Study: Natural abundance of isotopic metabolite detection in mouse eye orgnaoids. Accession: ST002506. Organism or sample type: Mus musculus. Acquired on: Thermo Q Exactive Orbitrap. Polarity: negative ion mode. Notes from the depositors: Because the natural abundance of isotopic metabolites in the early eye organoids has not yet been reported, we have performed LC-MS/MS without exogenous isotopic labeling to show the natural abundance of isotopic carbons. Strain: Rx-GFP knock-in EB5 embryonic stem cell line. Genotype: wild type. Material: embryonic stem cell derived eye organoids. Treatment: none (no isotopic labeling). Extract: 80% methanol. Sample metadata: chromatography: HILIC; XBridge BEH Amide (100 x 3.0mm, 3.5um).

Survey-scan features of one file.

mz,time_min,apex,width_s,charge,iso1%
112.0404,19.87,5.4e5,59,-,-
252.9784,19.87,2.1e5,72,-,-
288.9088,19.87,7.4e4,51,-,-
103.0228,19.87,3.4e4,15,-,-
89.0154,19.90,2.8e5,21,-,-
174.9547,19.90,1.6e5,84,-,-
103.0599,19.90,3.7e4,43,-,-
89.0022,19.93,7.0e5,8,-,-
194.9058,19.93,2.2e5,61,-,-
116.0628,19.93,1.6e5,31,-,-
131.0844,19.93,7.4e4,13,-,-
126.9049,19.93,7.3e4,44,-,-
233.9241,19.93,5.6e4,59,-,-
117.0684,19.93,4.5e4,15,-,-
112.9855,19.93,3.3e4,25,-,-
250.9814,19.95,5.0e5,72,-,-
89.0440,19.95,3.8e5,10,-,-
130.0510,19.95,1.8e5,11,-,-
88.0381,19.95,9.0e4,34,-,-
209.9340,19.95,7.7e4,53,-,-
116.0378,19.95,5.1e4,41,-,-
195.9058,19.95,4.2e4,51,-,-
210.9315,19.98,2.6e5,64,-,-
173.9575,19.98,2.4e5,71,1,21
284.0300,19.98,4.8e4,31,-,-
233.9784,19.98,4.7e4,28,-,-
179.0939,19.98,4.6e4,15,-,-
272.0084,19.98,3.3e4,15,-,-
208.9345,20.01,6.4e5,62,-,-
89.1134,20.01,4.1e5,8,-,-
92.0388,20.01,1.1e5,20,-,-
123.0482,20.01,7.5e4,90,-,-
129.0768,20.01,4.7e4,128,-,-
88.8212,20.01,3.3e4,72,-,-
146.9830,20.03,4.8e4,7,-,-
272.8830,20.03,4.3e4,49,-,-
125.0435,20.03,3.8e4,28,-,-
211.9312,20.03,3.8e4,57,-,-
89.0482,20.06,4.6e5,11,-,-
286.9118,20.06,2.0e5,59,-,-
116.9284,20.06,1.1e5,57,-,-
328.9591,20.06,8.7e4,64,-,-
292.9457,20.06,6.1e4,48,-,-
130.1283,20.06,6.1e4,13,-,-
89.0145,20.12,2.0e5,5,-,-
130.0825,20.12,1.8e5,71,-,-
131.0842,20.12,7.7e4,25,-,-
105.0343,20.12,6.8e4,33,-,-
88.9795,20.12,3.8e4,7,-,-
158.1186,20.12,3.4e4,31,-,-
75.0088,20.14,1.3e5,118,-,-
89.0472,20.17,7.6e5,10,1,7
89.0207,20.17,4.0e5,21,-,-
89.0344,20.17,3.2e5,18,-,-
87.9539,20.17,4.9e4,49,-,-
87.0455,20.17,4.8e4,36,-,-
132.0758,20.17,4.5e4,28,-,-
82.0412,20.17,3.6e4,80,-,-
89.0148,20.20,2.3e5,16,-,-
130.1269,20.20,7.7e4,41,-,-
117.0686,20.20,6.7e4,12,-,-
280.1601,20.20,3.9e4,44,-,-
92.0120,20.23,6.3e4,26,-,-
191.0197,20.25,1.2e5,12,-,-
89.0023,20.28,5.5e5,12,-,-
186.1136,20.28,3.4e4,26,-,-
89.0435,20.31,2.8e5,13,-,-
90.0309,20.31,8.5e4,10,-,-
89.0343,20.34,1.9e5,7,-,-
116.0675,20.34,9.6e4,61,-,-
344.0391,20.34,4.2e4,12,-,-
60.0189,20.34,4.1e4,16,-,-
89.0097,20.36,5.4e4,15,-,-
100.0050,20.36,4.3e4,26,-,-
164.0354,20.36,3.4e4,25,-,-
88.0438,20.39,8.1e4,18,-,-
89.2009,20.39,3.5e4,23,-,-
123.0451,20.39,3.5e4,38,-,-
103.0229,20.39,3.3e4,23,-,-
88.9360,20.42,3.0e5,13,-,-
89.0157,20.42,2.1e5,25,-,-
88.1274,20.42,4.8e4,13,-,-
129.0192,20.42,3.6e4,48,-,-
89.0480,20.45,6.6e5,8,-,-
85.0299,20.45,5.0e4,11,-,-
117.0297,20.45,4.1e4,31,-,-
136.0516,20.47,9.2e4,23,-,-
88.0630,20.47,6.5e4,66,-,-
116.2032,20.47,4.9e4,21,-,-
89.1132,20.50,7.0e5,25,-,-
99.0474,20.50,5.3e4,39,-,-
334.9386,20.50,4.6e4,11,-,-
174.0375,20.50,4.1e4,11,-,-
117.0683,20.50,3.9e4,20,-,-
129.9325,20.50,3.4e4,13,-,-
87.0278,20.53,3.9e4,15,-,-
117.0778,20.53,3.5e4,20,-,-
89.0024,20.55,6.1e5,10,-,-
89.0481,20.55,5.6e5,7,-,-
146.0279,20.55,3.6e4,36,-,-
